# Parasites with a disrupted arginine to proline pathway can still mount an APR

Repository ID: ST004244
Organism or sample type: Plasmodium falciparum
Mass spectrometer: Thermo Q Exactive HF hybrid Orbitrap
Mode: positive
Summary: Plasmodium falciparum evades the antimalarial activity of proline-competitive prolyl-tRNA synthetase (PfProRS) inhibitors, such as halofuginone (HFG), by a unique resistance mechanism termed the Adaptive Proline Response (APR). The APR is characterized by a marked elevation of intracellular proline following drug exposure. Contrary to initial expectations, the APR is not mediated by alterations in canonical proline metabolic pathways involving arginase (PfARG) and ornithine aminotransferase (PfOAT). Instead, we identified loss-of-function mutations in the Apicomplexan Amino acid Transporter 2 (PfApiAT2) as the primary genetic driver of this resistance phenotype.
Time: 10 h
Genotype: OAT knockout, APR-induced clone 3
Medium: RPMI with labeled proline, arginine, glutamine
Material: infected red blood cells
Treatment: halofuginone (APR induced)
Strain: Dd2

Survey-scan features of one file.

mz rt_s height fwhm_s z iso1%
125.986 644 1.9e6 4 - -
113.964 644 4.2e5 8 - -
144.982 645 2.4e6 27 - -
158.027 645 1.5e6 1 - -
187.225 645 1.5e6 7 - -
146.980 645 1.1e6 4 - -
129.139 645 6.8e5 2 - -
100.076 645 3.0e6 6 - -
102.128 645 8.0e5 7 - -
118.086 645 1.4e6 3 - -
216.085 645 1.3e6 21 - -
84.960 645 6.7e5 2 - -
118.065 645 5.6e5 2 - -
197.173 646 4.3e5 8 1 7
74.096 646 2.0e6 1 - -
187.225 646 1.4e6 2 - -
100.076 646 2.9e6 2 - -
84.960 646 7.3e5 3 - -
118.086 647 1.4e6 1 - -
172.133 647 9.6e5 43 - -
167.013 647 8.0e5 2 - -
184.986 647 5.1e5 2 - -
112.112 647 4.1e5 2 - -
129.139 647 1.6e6 2 - -
146.980 647 1.0e6 2 - -
100.076 647 3.0e6 6 - -
247.166 647 5.9e5 90 - -
147.162 647 4.1e5 3 - -
125.986 648 1.9e6 2 - -
146.980 648 8.7e5 2 - -
112.112 648 5.1e5 2 - -
158.027 649 1.8e6 2 - -
167.013 649 6.7e5 1 - -
129.139 649 1.8e6 2 1 9
125.986 649 2.0e6 4 - -
167.013 649 8.8e5 5 - -
112.112 649 6.0e5 1 - -
72.081 650 4.1e5 3 - -
74.096 650 2.2e6 1 - -
141.000 650 6.2e5 1 - -
84.960 650 6.6e5 2 - -
158.027 651 1.9e6 2 - -
141.000 651 6.9e5 4 - -
144.982 651 1.9e6 3 - -
102.128 651 8.4e5 3 - -
130.159 651 8.0e5 3 - -
147.162 651 5.5e5 3 - -
84.960 652 6.3e5 1 - -
124.087 652 6.7e5 8 - -
112.112 652 6.2e5 2 - -
199.189 652 5.1e5 1 1 8
84.960 652 7.2e5 2 - -
159.969 653 9.4e5 3 1 3
112.112 653 5.7e5 1 - -
97.969 653 4.1e5 4 - -
248.090 653 3.7e5 1 - -
118.086 653 1.4e6 5 - -
130.159 653 8.4e5 4 - -
197.173 653 3.8e5 2 - -
129.139 654 1.7e6 2 - -
147.168 654 2.5e6 1 - -
144.982 654 2.0e6 1 - -
146.980 654 1.0e6 2 - -
74.096 654 2.1e6 2 - -
167.013 654 7.8e5 2 - -
112.112 654 6.1e5 5 1 9
118.065 655 5.4e5 6 - -
102.128 655 7.3e5 2 - -
158.027 655 1.9e6 6 - -
141.000 655 6.8e5 3 - -
84.960 655 6.3e5 3 - -
74.096 656 2.1e6 3 - -
129.139 656 1.9e6 2 - -
102.128 656 7.9e5 6 - -
144.982 656 2.2e6 6 - -
146.980 656 1.0e6 1 - -
113.964 656 4.3e5 2 - -
72.081 656 3.9e5 7 - -
147.168 657 2.8e6 7 - -
118.086 657 1.4e6 3 - -
147.162 657 5.4e5 6 - -
100.076 658 2.9e6 2 - -
74.096 658 2.0e6 1 - -
129.139 658 1.7e6 3 - -
187.225 658 1.6e6 2 - -
84.960 658 7.0e5 2 - -
124.087 658 5.8e5 2 - -
84.960 658 6.6e5 1 - -
141.000 658 6.2e5 1 - -
182.985 659 2.7e6 6 - -
146.980 659 8.3e5 4 - -
184.986 659 4.2e5 2 - -
118.086 659 1.4e6 2 - -
112.112 659 5.4e5 2 - -
100.076 659 2.8e6 1 - -
147.162 659 4.8e5 2 - -
74.096 660 2.1e6 3 - -
124.087 660 5.7e5 2 - -
118.065 660 5.2e5 3 - -
130.159 660 8.7e5 1 - -
197.173 660 4.1e5 2 - -
141.000 660 6.7e5 3 - -
84.960 660 6.6e5 3 - -
199.189 660 5.5e5 2 - -
158.027 661 1.8e6 4 - -
216.085 661 1.2e6 6 - -
118.086 661 1.3e6 1 - -
124.087 661 6.3e5 1 - -
159.969 661 5.4e5 7 1 3
147.162 661 4.5e5 1 - -
184.986 661 4.0e5 4 - -
187.225 661 1.5e6 1 - -
196.170 662 3.1e6 22 - -
129.139 662 1.5e6 3 - -
167.013 662 7.9e5 6 - -
147.162 662 4.1e5 4 - -
124.087 662 6.2e5 3 - -
100.076 662 3.0e6 2 1 6
182.985 663 2.0e6 1 - -
141.000 663 5.9e5 1 - -
112.112 663 5.1e5 7 - -
130.159 663 8.0e5 7 - -
158.027 663 1.8e6 3 - -
216.085 663 1.1e6 5 - -
118.065 664 5.4e5 1 - -
197.173 664 3.9e5 1 - -
141.959 664 2.9e6 5 - -
182.985 664 2.2e6 3 - -
144.982 664 1.6e6 3 - -
100.076 665 2.9e6 4 - -
125.986 665 1.7e6 2 - -
118.065 665 5.4e5 4 - -
84.960 665 6.3e5 3 - -
124.087 665 5.7e5 3 - -
167.013 665 7.4e5 4 - -
147.162 665 3.8e5 2 - -
158.027 666 1.7e6 2 - -
102.128 666 7.4e5 5 - -
141.000 666 6.0e5 4 - -
187.225 666 1.5e6 6 - -
118.086 666 1.3e6 4 - -
100.076 667 2.6e6 1 - -
158.027 668 2.0e6 3 - -
216.085 668 1.2e6 3 - -
74.096 668 2.1e6 2 - -
100.076 668 2.9e6 2 - -
118.086 668 1.3e6 3 - -
167.013 668 7.6e5 6 - -
102.128 668 7.4e5 2 - -
124.087 669 5.9e5 3 - -
141.000 670 7.0e5 2 - -
159.969 670 1.7e6 5 1 3
242.642 670 8.7e5 6 1 5
113.964 670 8.6e5 3 1 3
287.888 670 7.9e5 2 1 5
248.090 670 7.0e5 2 1 9
180.990 670 5.8e5 3 - -
139.988 670 3.8e5 4 1 5
144.982 670 2.8e6 6 1 5
97.969 670 9.0e5 1 1 3
130.159 670 7.9e5 5 - -
102.128 670 7.8e5 3 - -
139.963 670 6.5e5 5 1 4
186.981 670 6.4e5 3 1 6
138.995 670 4.9e5 3 - -
140.962 670 4.1e5 3 - -
158.027 671 2.0e6 2 - -
216.085 671 1.2e6 1 - -
184.986 672 9.7e5 4 - -
74.096 672 2.0e6 1 - -
130.159 672 7.6e5 5 - -
97.969 672 6.8e5 2 - -
113.964 672 6.0e5 2 - -
124.087 672 5.9e5 2 - -
143.959 672 3.8e5 2 - -
118.086 673 1.4e6 2 - -
100.076 673 3.0e6 2 - -
129.139 673 1.2e6 4 - -
167.013 673 6.7e5 2 - -
197.173 673 4.1e5 3 1 7
158.027 674 2.0e6 3 - -
144.982 675 1.7e6 2 - -
113.964 675 4.8e5 1 - -
102.128 675 7.4e5 4 - -
97.969 675 5.0e5 4 - -
100.076 675 2.9e6 2 - -
125.986 675 1.7e6 2 - -
167.013 675 7.5e5 3 - -
118.065 675 6.1e5 4 - -
129.139 676 1.0e6 1 - -
100.076 676 2.9e6 2 - -
216.085 676 1.3e6 7 - -
84.960 676 6.5e5 8 - -
74.096 676 2.0e6 1 - -
167.013 676 6.5e5 1 - -
124.087 676 6.3e5 2 - -
125.986 677 1.7e6 3 - -
172.133 677 9.2e5 1 - -
118.065 677 5.5e5 2 - -
113.964 677 4.6e5 2 - -
